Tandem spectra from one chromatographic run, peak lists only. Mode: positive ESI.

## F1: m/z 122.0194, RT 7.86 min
122.0194 [1.00] 79.0180 [0.40] 97.0078 [0.28] 56.9652 [0.25] 99.0034 [0.14] 88.0233 [0.13] 70.0128 [0.12] 78.9972 [0.08] 80.9929 [0.04] 104.0088 [0.04] 60.9869 [0.03]

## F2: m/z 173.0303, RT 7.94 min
150.0145 [1.00] 122.0195 [0.78] 99.0035 [0.29] 132.0039 [0.22] 104.0088 [0.06] 97.0079 [0.06] 80.9926 [0.05]

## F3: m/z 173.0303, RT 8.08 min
150.0144 [1.00] 122.0195 [0.72] 99.0035 [0.28] 132.0038 [0.21] 104.0087 [0.07] 97.0079 [0.06] 80.9929 [0.06]

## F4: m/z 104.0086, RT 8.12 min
60.9581 [1.00] 97.0078 [0.51] 81.0145 [0.44] 90.0198 [0.22] 72.0092 [0.22] 99.0035 [0.12] 72.0280 [0.06] 60.0812 [0.04] 78.9972 [0.04]

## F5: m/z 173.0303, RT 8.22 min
150.0144 [1.00] 122.0194 [0.80] 99.0034 [0.29] 132.0037 [0.24] 104.0086 [0.07] 80.9928 [0.06] 97.0077 [0.05]

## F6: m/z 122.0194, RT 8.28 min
122.0195 [1.00] 79.0181 [0.43] 97.0078 [0.32] 56.9652 [0.25] 99.0034 [0.16] 88.0234 [0.16] 70.0127 [0.12] 78.9973 [0.09] 104.0090 [0.04] 80.9930 [0.03] 61.0078 [0.03] 60.9869 [0.03]

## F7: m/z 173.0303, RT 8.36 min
150.0144 [1.00] 122.0195 [0.74] 99.0035 [0.27] 132.0038 [0.23] 104.0087 [0.08] 80.9927 [0.06] 97.0079 [0.05] 126.9983 [0.04]

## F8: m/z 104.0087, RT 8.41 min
60.9581 [1.00] 81.0145 [0.50] 97.0078 [0.48] 72.0093 [0.18] 90.0198 [0.15] 99.0035 [0.14] 78.9971 [0.05] 58.0655 [0.04]

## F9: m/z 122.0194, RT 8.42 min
122.0195 [1.00] 79.0181 [0.41] 97.0078 [0.31] 56.9652 [0.24] 99.0035 [0.15] 88.0234 [0.12] 70.0128 [0.12] 78.9972 [0.07] 104.0087 [0.04] 80.9929 [0.04] 60.9869 [0.03]

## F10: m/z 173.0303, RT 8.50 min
150.0144 [1.00] 122.0195 [0.71] 99.0035 [0.28] 132.0037 [0.20] 104.0086 [0.07] 80.9928 [0.06] 97.0078 [0.06]

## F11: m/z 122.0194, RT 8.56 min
122.0195 [1.00] 79.0180 [0.40] 97.0078 [0.29] 56.9652 [0.25] 99.0035 [0.14] 88.0233 [0.12] 70.0128 [0.10] 78.9972 [0.07] 104.0090 [0.04] 80.9929 [0.03] 60.9868 [0.03]

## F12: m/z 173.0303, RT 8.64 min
150.0144 [1.00] 122.0194 [0.75] 99.0035 [0.28] 132.0037 [0.24] 80.9928 [0.07] 97.0078 [0.06] 104.0086 [0.05]

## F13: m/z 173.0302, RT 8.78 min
150.0144 [1.00] 122.0194 [0.76] 99.0034 [0.28] 132.0036 [0.21] 97.0079 [0.06] 104.0086 [0.06] 80.9930 [0.04]

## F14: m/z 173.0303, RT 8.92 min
150.0145 [1.00] 122.0195 [0.77] 99.0035 [0.30] 132.0038 [0.24] 80.9928 [0.06] 104.0088 [0.06] 97.0078 [0.05]

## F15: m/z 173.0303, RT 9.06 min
150.0144 [1.00] 122.0194 [0.77] 99.0034 [0.27] 132.0038 [0.23] 104.0086 [0.07] 97.0078 [0.07] 80.9928 [0.06] 126.9983 [0.05]

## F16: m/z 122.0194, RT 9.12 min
122.0194 [1.00] 79.0181 [0.36] 97.0078 [0.27] 56.9652 [0.21] 88.0234 [0.13] 99.0034 [0.13] 70.0128 [0.09] 78.9972 [0.09] 80.9929 [0.03] 104.0091 [0.03] 60.9869 [0.02]

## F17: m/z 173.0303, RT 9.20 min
150.0144 [1.00] 122.0194 [0.76] 99.0035 [0.28] 132.0037 [0.22] 104.0088 [0.07] 97.0079 [0.06] 80.9926 [0.06]

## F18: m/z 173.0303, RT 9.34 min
150.0145 [1.00] 122.0195 [0.75] 99.0035 [0.26] 132.0038 [0.23] 104.0088 [0.07] 80.9928 [0.06] 97.0081 [0.04]

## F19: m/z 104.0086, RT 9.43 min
60.9581 [1.00] 81.0145 [0.58] 97.0080 [0.41] 99.0035 [0.23] 90.0197 [0.18] 72.0090 [0.08] 58.0654 [0.05]

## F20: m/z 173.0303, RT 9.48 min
150.0144 [1.00] 122.0194 [0.75] 99.0034 [0.30] 132.0037 [0.21] 80.9927 [0.06] 97.0080 [0.06] 104.0086 [0.05] 173.0304 [0.05]

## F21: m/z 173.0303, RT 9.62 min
150.0144 [1.00] 122.0195 [0.73] 99.0034 [0.28] 132.0037 [0.22] 104.0088 [0.08] 97.0079 [0.06] 80.9928 [0.06] 173.0304 [0.04]

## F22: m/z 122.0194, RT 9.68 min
122.0195 [1.00] 79.0181 [0.46] 56.9653 [0.23] 97.0080 [0.22] 88.0234 [0.16] 99.0034 [0.12] 70.0130 [0.12] 60.9869 [0.10] 78.9972 [0.08] 80.9930 [0.08] 104.0093 [0.03] 115.9923 [0.02]

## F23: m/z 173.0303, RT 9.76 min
150.0144 [1.00] 122.0195 [0.77] 99.0035 [0.27] 132.0037 [0.24] 104.0088 [0.08] 80.9927 [0.06] 97.0079 [0.06]

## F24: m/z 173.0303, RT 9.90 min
150.0145 [1.00] 122.0195 [0.79] 99.0035 [0.28] 132.0038 [0.23] 104.0086 [0.06] 80.9928 [0.05] 97.0078 [0.05] 126.9984 [0.05] 173.0303 [0.04]

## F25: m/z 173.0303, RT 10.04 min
150.0144 [1.00] 122.0194 [0.74] 99.0034 [0.28] 132.0038 [0.24] 97.0077 [0.07] 104.0086 [0.06] 80.9926 [0.05]

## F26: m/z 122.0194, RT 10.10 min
122.0194 [1.00] 79.0181 [0.42] 97.0078 [0.32] 56.9652 [0.20] 88.0233 [0.19] 99.0035 [0.16] 70.0127 [0.11] 78.9972 [0.10] 104.0083 [0.04] 80.9930 [0.03] 60.9868 [0.03] 61.0077 [0.02]

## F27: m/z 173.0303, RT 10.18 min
150.0145 [1.00] 122.0195 [0.72] 99.0035 [0.28] 132.0039 [0.21] 104.0087 [0.07] 97.0078 [0.06] 80.9928 [0.05]

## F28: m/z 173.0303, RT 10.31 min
150.0145 [1.00] 122.0195 [0.77] 99.0034 [0.28] 132.0037 [0.21] 97.0078 [0.07] 104.0088 [0.06] 80.9928 [0.05] 126.9984 [0.05]

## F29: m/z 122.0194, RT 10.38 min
122.0194 [1.00] 79.0181 [0.41] 97.0078 [0.29] 56.9652 [0.26] 99.0034 [0.16] 88.0233 [0.13] 70.0127 [0.12] 78.9972 [0.08] 104.0092 [0.04] 80.9930 [0.03] 60.9869 [0.03]

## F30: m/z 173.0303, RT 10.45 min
150.0145 [1.00] 122.0195 [0.72] 99.0035 [0.29] 132.0039 [0.24] 104.0088 [0.06] 97.0078 [0.05] 80.9929 [0.05] 126.9982 [0.04]

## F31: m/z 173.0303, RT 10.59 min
150.0145 [1.00] 122.0195 [0.75] 99.0035 [0.29] 132.0037 [0.22] 104.0087 [0.07] 97.0077 [0.05] 80.9929 [0.04]

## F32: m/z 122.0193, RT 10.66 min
122.0195 [1.00] 79.0181 [0.46] 97.0078 [0.31] 56.9653 [0.26] 88.0234 [0.15] 99.0034 [0.15] 70.0127 [0.11] 78.9972 [0.09] 104.0089 [0.04] 60.9869 [0.03] 80.9929 [0.03]

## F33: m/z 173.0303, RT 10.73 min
150.0145 [1.00] 122.0195 [0.73] 99.0035 [0.28] 132.0037 [0.20] 104.0087 [0.07] 97.0080 [0.06] 80.9927 [0.06]

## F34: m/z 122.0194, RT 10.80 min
122.0194 [1.00] 79.0180 [0.48] 97.0078 [0.29] 56.9652 [0.27] 70.0127 [0.13] 99.0035 [0.13] 88.0233 [0.12] 78.9973 [0.08] 104.0085 [0.05] 60.9868 [0.03] 61.0076 [0.02] 80.9929 [0.02]

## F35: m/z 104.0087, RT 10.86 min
60.9581 [1.00] 81.0145 [0.54] 97.0079 [0.38] 72.0092 [0.24] 99.0034 [0.17] 90.0196 [0.06] 78.9971 [0.05] 58.0656 [0.05] 61.0402 [0.04]

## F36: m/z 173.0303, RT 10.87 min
150.0144 [1.00] 122.0195 [0.78] 99.0035 [0.29] 132.0037 [0.22] 104.0085 [0.07] 80.9927 [0.06] 97.0077 [0.05]

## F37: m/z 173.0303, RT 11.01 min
150.0145 [1.00] 122.0195 [0.81] 99.0035 [0.31] 132.0038 [0.26] 104.0087 [0.07] 97.0079 [0.07] 80.9928 [0.06]

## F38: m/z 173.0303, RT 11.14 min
150.0145 [1.00] 122.0195 [0.83] 99.0035 [0.30] 132.0038 [0.22] 104.0085 [0.07] 97.0078 [0.07] 80.9929 [0.06] 126.9984 [0.05]

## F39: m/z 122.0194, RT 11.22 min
122.0195 [1.00] 79.0181 [0.49] 97.0079 [0.30] 56.9652 [0.28] 99.0035 [0.14] 70.0127 [0.13] 88.0234 [0.12] 78.9972 [0.09] 104.0084 [0.04] 80.9930 [0.04] 60.9869 [0.02]

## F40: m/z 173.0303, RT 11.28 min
150.0145 [1.00] 122.0195 [0.78] 99.0035 [0.28] 132.0038 [0.23] 97.0078 [0.06] 104.0090 [0.06] 80.9929 [0.05]

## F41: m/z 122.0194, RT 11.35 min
122.0195 [1.00] 79.0181 [0.44] 97.0079 [0.28] 56.9652 [0.23] 99.0034 [0.13] 70.0128 [0.12] 88.0234 [0.12] 78.9973 [0.07] 104.0089 [0.04] 80.9930 [0.03] 60.9869 [0.03]

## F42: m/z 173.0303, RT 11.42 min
150.0144 [1.00] 122.0195 [0.65] 99.0034 [0.26] 132.0036 [0.20] 97.0078 [0.07] 104.0089 [0.05] 80.9928 [0.04]

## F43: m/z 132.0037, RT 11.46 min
122.0194 [1.00] 99.0035 [0.57] 90.9479 [0.46] 97.0079 [0.24] 72.9373 [0.24] 113.9641 [0.20] 108.9585 [0.09] 80.9928 [0.08] 72.0811 [0.04] 78.9970 [0.04]

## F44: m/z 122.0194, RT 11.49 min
122.0195 [1.00] 79.0181 [0.45] 97.0078 [0.30] 56.9653 [0.27] 70.0128 [0.16] 88.0234 [0.14] 99.0035 [0.14] 78.9972 [0.09] 104.0088 [0.04] 80.9930 [0.03] 60.9869 [0.03] 61.0076 [0.03]

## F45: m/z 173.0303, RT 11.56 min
150.0145 [1.00] 122.0195 [0.77] 99.0035 [0.25] 132.0038 [0.20] 104.0086 [0.07] 80.9929 [0.07] 97.0077 [0.05] 173.0305 [0.04]

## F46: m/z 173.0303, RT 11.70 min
150.0144 [1.00] 122.0195 [0.73] 99.0034 [0.26] 132.0037 [0.24] 97.0079 [0.07] 104.0085 [0.06] 80.9927 [0.05]

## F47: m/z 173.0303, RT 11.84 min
150.0145 [1.00] 122.0195 [0.74] 99.0035 [0.30] 132.0037 [0.23] 104.0086 [0.07] 97.0079 [0.07] 80.9927 [0.06]

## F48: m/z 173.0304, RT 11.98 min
150.0145 [1.00] 122.0195 [0.75] 99.0035 [0.32] 132.0038 [0.24] 104.0087 [0.07] 80.9928 [0.06] 97.0077 [0.06]

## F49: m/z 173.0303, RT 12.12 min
150.0145 [1.00] 122.0195 [0.65] 132.0037 [0.28] 99.0032 [0.18] 104.0089 [0.18] 80.9929 [0.14]

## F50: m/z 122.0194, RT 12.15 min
122.0195 [1.00] 79.0181 [0.66] 56.9653 [0.47] 88.0232 [0.24] 70.0129 [0.21] 97.0076 [0.14] 99.0034 [0.07] 60.9870 [0.07] 78.9972 [0.06] 80.9928 [0.05]

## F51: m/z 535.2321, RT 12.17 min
279.1107 [1.00] 236.0558 [0.38] 535.2327 [0.27]

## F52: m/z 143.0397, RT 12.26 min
79.0181 [1.00] 120.0238 [0.44] 88.0233 [0.39] 70.0127 [0.34] 56.9652 [0.29] 97.0078 [0.21] 114.1154 [0.16] 78.9974 [0.07] 61.0075 [0.05] 85.0761 [0.05] 60.9581 [0.04] 102.0132 [0.04]

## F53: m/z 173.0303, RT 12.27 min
150.0145 [1.00] 122.0195 [0.72] 132.0041 [0.35] 99.0036 [0.26] 104.0089 [0.18] 80.9928 [0.14] 126.9988 [0.04]

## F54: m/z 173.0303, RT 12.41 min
150.0145 [1.00] 122.0195 [0.65] 99.0034 [0.26] 132.0037 [0.23] 104.0088 [0.17] 80.9930 [0.07]

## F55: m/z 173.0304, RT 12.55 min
150.0144 [1.00] 122.0195 [0.70] 132.0042 [0.23] 99.0034 [0.20] 80.9930 [0.17] 104.0090 [0.15]

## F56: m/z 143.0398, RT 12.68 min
79.0181 [1.00] 70.0128 [0.42] 88.0234 [0.32] 56.9653 [0.32] 120.0240 [0.29] 114.1153 [0.17] 97.0079 [0.11] 78.9973 [0.08] 61.0078 [0.06] 100.1123 [0.05] 102.0133 [0.05] 85.0762 [0.05]

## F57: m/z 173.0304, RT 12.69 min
150.0146 [1.00] 122.0196 [0.70] 99.0036 [0.29] 132.0038 [0.22] 104.0088 [0.07] 80.9928 [0.06] 97.0081 [0.04]

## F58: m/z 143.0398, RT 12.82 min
79.0181 [1.00] 70.0128 [0.32] 88.0234 [0.32] 120.0239 [0.29] 56.9653 [0.26] 114.1154 [0.13] 97.0079 [0.13] 100.1125 [0.05] 85.0762 [0.05] 61.0076 [0.05] 78.9973 [0.04]

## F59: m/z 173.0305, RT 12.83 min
150.0146 [1.00] 122.0196 [0.81] 99.0036 [0.28] 132.0039 [0.25] 80.9928 [0.07] 104.0088 [0.07] 97.0078 [0.06]

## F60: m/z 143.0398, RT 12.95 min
79.0181 [1.00] 70.0128 [0.32] 88.0234 [0.32] 56.9653 [0.28] 120.0239 [0.27] 97.0079 [0.13] 114.1155 [0.11] 61.0075 [0.05] 100.1123 [0.05] 78.9973 [0.05] 85.0764 [0.04]

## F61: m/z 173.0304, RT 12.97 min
150.0145 [1.00] 122.0195 [0.74] 99.0035 [0.29] 132.0038 [0.21] 97.0078 [0.08] 104.0087 [0.07] 80.9929 [0.06]

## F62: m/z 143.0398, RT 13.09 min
79.0181 [1.00] 70.0128 [0.33] 88.0234 [0.32] 56.9653 [0.29] 120.0239 [0.27] 114.1155 [0.12] 97.0078 [0.11] 78.9972 [0.05] 61.0075 [0.05] 100.1124 [0.04]

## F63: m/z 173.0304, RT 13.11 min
150.0145 [1.00] 122.0195 [0.73] 99.0035 [0.29] 132.0039 [0.20] 104.0089 [0.07] 97.0079 [0.06] 80.9929 [0.05]

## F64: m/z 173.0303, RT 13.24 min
150.0145 [1.00] 122.0195 [0.73] 99.0035 [0.30] 132.0038 [0.22] 104.0088 [0.07] 80.9928 [0.05] 97.0079 [0.04]

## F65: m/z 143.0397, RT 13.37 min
79.0181 [1.00] 88.0234 [0.32] 70.0128 [0.29] 56.9653 [0.25] 120.0239 [0.24] 114.1154 [0.13] 97.0078 [0.09] 61.0074 [0.05]

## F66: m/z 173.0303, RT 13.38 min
150.0144 [1.00] 122.0195 [0.75] 99.0035 [0.26] 132.0037 [0.23] 104.0086 [0.07] 80.9927 [0.06] 97.0077 [0.06]

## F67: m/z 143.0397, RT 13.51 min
79.0181 [1.00] 70.0128 [0.36] 88.0234 [0.30] 56.9653 [0.30] 120.0239 [0.21] 114.1154 [0.10] 97.0079 [0.08] 78.9973 [0.06] 61.0075 [0.06]

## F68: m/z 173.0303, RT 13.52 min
150.0145 [1.00] 122.0196 [0.77] 99.0036 [0.29] 132.0038 [0.22] 97.0078 [0.08] 80.9928 [0.07] 104.0088 [0.07] 173.0305 [0.04]

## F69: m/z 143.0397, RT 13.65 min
79.0181 [1.00] 70.0127 [0.36] 56.9652 [0.29] 88.0234 [0.28] 120.0238 [0.22] 97.0078 [0.10] 114.1155 [0.09] 61.0074 [0.05] 78.9973 [0.04]

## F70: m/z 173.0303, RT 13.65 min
150.0145 [1.00] 122.0195 [0.79] 99.0035 [0.34] 132.0038 [0.25] 104.0088 [0.08] 97.0077 [0.06] 80.9928 [0.06] 126.9984 [0.05]

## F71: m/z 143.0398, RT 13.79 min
79.0181 [1.00] 70.0128 [0.35] 88.0234 [0.34] 56.9653 [0.28] 120.0239 [0.22] 97.0078 [0.10] 114.1154 [0.10] 61.0076 [0.06] 78.9973 [0.04]

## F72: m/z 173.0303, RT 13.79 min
150.0145 [1.00] 122.0195 [0.79] 99.0035 [0.29] 132.0038 [0.22] 104.0088 [0.07] 97.0079 [0.06] 80.9928 [0.05]

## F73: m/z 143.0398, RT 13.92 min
79.0181 [1.00] 70.0128 [0.33] 88.0234 [0.30] 56.9653 [0.29] 120.0239 [0.20] 97.0078 [0.09] 114.1154 [0.08] 61.0075 [0.05]

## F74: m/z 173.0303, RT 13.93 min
150.0145 [1.00] 122.0195 [0.76] 99.0035 [0.28] 132.0038 [0.23] 104.0087 [0.08] 80.9928 [0.07] 97.0079 [0.06] 173.0301 [0.05]

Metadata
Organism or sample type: Eurotium cristatum
Study: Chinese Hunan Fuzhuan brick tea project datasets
